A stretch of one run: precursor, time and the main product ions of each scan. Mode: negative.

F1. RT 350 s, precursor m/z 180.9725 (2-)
68.9946=10
86.9854=11
92.9186=4
92.9926=14
112.9845=100
136.9825=28
180.9726=7

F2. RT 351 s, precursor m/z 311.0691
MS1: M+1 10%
68.9946=41
112.9844=100
182.0395=4
282.0038=4
301.2278=4

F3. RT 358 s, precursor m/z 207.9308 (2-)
77.5225=5
87.9241=73
103.9192=100
104.9268=13
105.9347=6
106.9427=7
123.9455=8
178.3591=4
179.9353=24
193.8482=4

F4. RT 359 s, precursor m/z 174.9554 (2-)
118.9652=18
146.9602=100
174.9554=11

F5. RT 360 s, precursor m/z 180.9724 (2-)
68.9944=8
86.9853=11
92.9930=10
112.9845=100
136.9828=34
180.9722=8

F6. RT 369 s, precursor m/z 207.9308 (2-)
65.3232=5
87.9241=81
90.9537=5
103.9191=100
104.9266=11
105.9345=8
111.6265=5
118.9429=8
123.9453=9
179.9360=26

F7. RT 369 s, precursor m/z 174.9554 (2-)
118.9652=19
146.9602=100
174.9554=12

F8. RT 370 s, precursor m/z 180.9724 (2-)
68.9945=8
86.9852=11
92.9926=12
112.9845=100
136.9826=30
180.9727=7

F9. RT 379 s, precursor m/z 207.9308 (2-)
87.9241=90
88.9323=5
103.9191=100
104.9272=15
105.9346=10
118.9427=6
123.9452=11
176.4948=5
179.9357=25
203.0141=6

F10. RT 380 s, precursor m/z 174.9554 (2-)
118.9651=19
146.9602=100
174.9552=11

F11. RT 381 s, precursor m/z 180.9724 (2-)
68.9946=8
86.9853=10
92.9925=10
112.9845=100
136.9825=34
180.9725=7

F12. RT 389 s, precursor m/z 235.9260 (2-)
87.9242=55
88.9318=16
102.9476=33
103.9191=100
105.9351=8
106.9427=8
123.9450=8
146.9375=42
164.9303=21
190.9274=11

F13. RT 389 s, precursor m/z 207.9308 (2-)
74.9531=4
87.9241=81
103.9190=100
104.9268=15
105.9345=7
118.9429=8
121.7709=4
123.1174=5
123.9452=13
179.9356=25

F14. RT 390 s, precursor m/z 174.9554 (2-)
118.9651=18
146.9602=100
174.9554=11

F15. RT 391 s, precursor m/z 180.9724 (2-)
68.9946=10
86.9851=8
92.9924=9
112.9845=100
136.9825=34
180.9725=9

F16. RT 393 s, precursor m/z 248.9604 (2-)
58.9904=5
68.9944=14
112.9845=100
152.9771=8
154.9728=54

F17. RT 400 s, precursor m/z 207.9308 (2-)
87.9241=77
88.9316=9
103.9190=100
104.5189=5
104.9271=12
105.9346=10
106.2053=5
117.6746=5
123.9449=11
179.9359=19

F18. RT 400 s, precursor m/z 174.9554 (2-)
118.9651=19
146.9602=100
174.9553=11

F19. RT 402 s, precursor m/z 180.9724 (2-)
68.9946=6
86.9852=9
92.9926=13
112.9845=100
136.9826=35
180.9724=7

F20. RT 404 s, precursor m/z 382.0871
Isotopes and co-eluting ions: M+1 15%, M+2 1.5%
68.9946=34
112.9845=100

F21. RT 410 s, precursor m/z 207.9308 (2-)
86.4811=6
87.9242=80
88.9321=7
103.9192=100
104.9269=13
105.9352=12
106.9424=6
123.9457=12
166.0614=8
179.9357=22

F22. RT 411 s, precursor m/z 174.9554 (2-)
118.9652=18
146.9602=100
174.9554=12

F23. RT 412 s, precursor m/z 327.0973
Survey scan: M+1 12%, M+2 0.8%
68.9945=49
112.9845=100

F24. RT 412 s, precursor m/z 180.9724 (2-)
68.9943=10
86.9852=8
92.9928=10
112.9845=100
136.9825=32
180.9726=8

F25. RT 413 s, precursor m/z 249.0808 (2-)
112.9845=47
137.0347=8
153.0525=4
154.9730=16
170.0977=9
213.1038=100

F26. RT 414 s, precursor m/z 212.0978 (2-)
122.0235=3
137.0347=47
152.0448=4
153.0518=13
165.0965=2
168.0849=10
169.0912=29
170.0970=3
194.0870=2
212.0974=100

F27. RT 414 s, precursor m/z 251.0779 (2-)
111.3385=5
112.5564=5
117.6625=4
137.0339=7
156.9679=6
170.0967=6
201.7177=5
213.1035=100

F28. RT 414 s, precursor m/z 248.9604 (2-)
112.9844=40
137.0345=5
154.9727=17
170.0976=8
213.1037=100

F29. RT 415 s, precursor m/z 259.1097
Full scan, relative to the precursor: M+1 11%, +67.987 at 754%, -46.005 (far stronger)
50.4409=15
63.1298=15
68.3044=16
75.8111=13
123.1968=15
161.1969=15
213.1041=100

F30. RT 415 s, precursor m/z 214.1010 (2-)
137.0347=60
138.0384=100
139.0441=9
153.0515=17
154.0558=32
167.1057=6
169.0912=7
170.0953=50
171.1011=93
196.0963=8

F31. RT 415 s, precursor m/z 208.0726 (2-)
122.0233=3
137.0346=49
152.0455=22
161.0711=2
165.0661=42
190.0612=4
208.0723=100

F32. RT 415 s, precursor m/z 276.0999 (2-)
61.9871=100
212.0957=15

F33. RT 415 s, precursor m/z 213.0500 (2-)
122.0236=6
137.0346=100
138.0409=7
153.0518=29
166.1026=4
169.0913=26
170.0976=61
195.0934=5

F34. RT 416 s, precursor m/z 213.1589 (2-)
107.0365=5
122.0237=6
137.0347=100
138.0407=10
153.0518=30
166.1026=5
169.0914=28
170.0975=69
194.0869=4
195.0931=5

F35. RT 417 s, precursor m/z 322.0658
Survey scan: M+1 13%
61.4906=4
68.9946=51
88.6582=4
112.9845=100

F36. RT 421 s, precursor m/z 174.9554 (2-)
118.9652=21
146.9603=100
174.9556=11

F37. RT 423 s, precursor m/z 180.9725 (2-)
68.9946=9
86.9854=11
92.9928=14
112.9845=100
136.9827=36
180.9724=7

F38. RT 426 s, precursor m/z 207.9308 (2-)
87.9241=80
103.9191=100
104.9271=7
105.9348=7
123.9452=12
137.0348=36
152.0451=13
163.6037=6
165.0664=25
179.9352=22

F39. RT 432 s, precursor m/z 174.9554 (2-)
118.9651=20
146.9602=100
174.9553=12

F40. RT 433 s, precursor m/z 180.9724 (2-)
68.9945=8
86.9851=11
92.9927=12
112.9845=100
136.9826=34
180.9721=9

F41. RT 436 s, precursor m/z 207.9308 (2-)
87.9241=84
88.9323=6
103.9190=100
104.9267=9
105.9347=12
111.6684=5
118.9429=10
123.9457=11
137.0352=7
179.9359=23

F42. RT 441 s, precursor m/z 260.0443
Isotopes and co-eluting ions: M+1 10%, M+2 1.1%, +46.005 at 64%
62.9629=9
76.9786=8
78.9578=45
93.9813=5
109.0049=100
260.0443=26

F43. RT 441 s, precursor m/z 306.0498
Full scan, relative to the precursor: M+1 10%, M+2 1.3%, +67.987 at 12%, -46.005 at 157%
62.9629=8
78.9578=25
94.9877=9
96.8866=7
108.9971=13
109.0048=75
110.0746=8
133.8777=8
260.0441=100

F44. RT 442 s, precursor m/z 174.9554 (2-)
118.9651=19
146.9602=100
174.9555=11

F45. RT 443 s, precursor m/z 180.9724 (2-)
68.9946=9
86.9850=11
92.9923=12
112.9845=100
136.9825=39
180.9728=7

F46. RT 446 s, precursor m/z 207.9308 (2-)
50.6176=6
82.8268=6
87.9241=93
103.9191=100
104.9269=13
105.9343=7
118.9430=6
123.9455=16
179.9354=19
180.8498=6

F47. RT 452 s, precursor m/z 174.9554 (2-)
118.9652=19
146.9602=100
174.9552=12

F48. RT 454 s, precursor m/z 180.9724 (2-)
68.9946=10
86.9854=10
92.9924=12
112.9845=100
136.9826=35
180.9722=7

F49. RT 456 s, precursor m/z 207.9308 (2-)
87.9241=92
88.9324=8
103.9191=100
104.9271=10
105.9353=10
123.9459=10
137.0351=6
145.9309=6
178.9235=5
179.9354=17

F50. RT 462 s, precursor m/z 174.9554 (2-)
118.9652=20
146.9602=100
174.9554=11

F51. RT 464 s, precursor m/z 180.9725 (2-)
68.9945=9
86.9855=10
92.9927=11
112.9845=100
136.9825=36
180.9723=8

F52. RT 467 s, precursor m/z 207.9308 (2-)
68.6012=6
87.9241=95
99.0829=7
103.9191=100
104.9271=12
106.1388=6
119.5460=6
123.9454=16
139.1390=6
179.9357=22

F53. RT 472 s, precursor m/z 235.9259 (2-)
87.9241=56
88.9319=11
102.9476=37
103.9190=100
104.9269=8
106.9426=14
145.9290=9
146.9378=37
164.9299=14
190.9274=11

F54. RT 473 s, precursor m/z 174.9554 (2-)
118.9651=20
146.9602=100
174.9553=10

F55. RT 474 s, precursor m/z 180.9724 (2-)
68.9947=8
86.9851=13
92.9926=10
112.9845=100
136.9827=32
180.9726=7

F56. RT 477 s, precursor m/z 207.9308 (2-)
67.8917=6
87.9241=81
103.9192=100
104.9266=8
105.9353=11
118.9435=10
123.9449=9
157.8647=7
179.9355=22
210.0909=6

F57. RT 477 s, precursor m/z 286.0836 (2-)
120.0444=5
122.0237=31
133.0284=19
137.0347=14
148.0393=6
150.0187=24
152.0458=14
178.0254=32
243.0770=15
286.0835=100

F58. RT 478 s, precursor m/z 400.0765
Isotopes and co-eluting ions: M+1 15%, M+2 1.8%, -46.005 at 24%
68.9945=38
112.9845=100

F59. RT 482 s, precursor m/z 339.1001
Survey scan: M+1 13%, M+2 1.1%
68.9945=44
112.9844=100

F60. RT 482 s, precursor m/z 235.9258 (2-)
87.9241=52
88.9319=12
101.9399=6
102.9476=28
103.9190=100
106.9424=10
123.9450=5
146.9376=38
164.9298=11
190.9272=10

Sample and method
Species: Homo sapiens
Acquired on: Thermo Q Exactive HF hybrid Orbitrap
Study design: Targeted LC-MS/MS of short chain fatty acids in stool from children at high risk of peanut allergy. Stool was sampled in infancy and again in mid-childhood, and children were grouped by whether they developed peanut allergy by mid-childhood.
Clinical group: no peanut allergy
Material: stool
Time: mid-childhood
Method: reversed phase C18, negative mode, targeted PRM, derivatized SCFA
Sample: treatment: control_mid-childhood
Title: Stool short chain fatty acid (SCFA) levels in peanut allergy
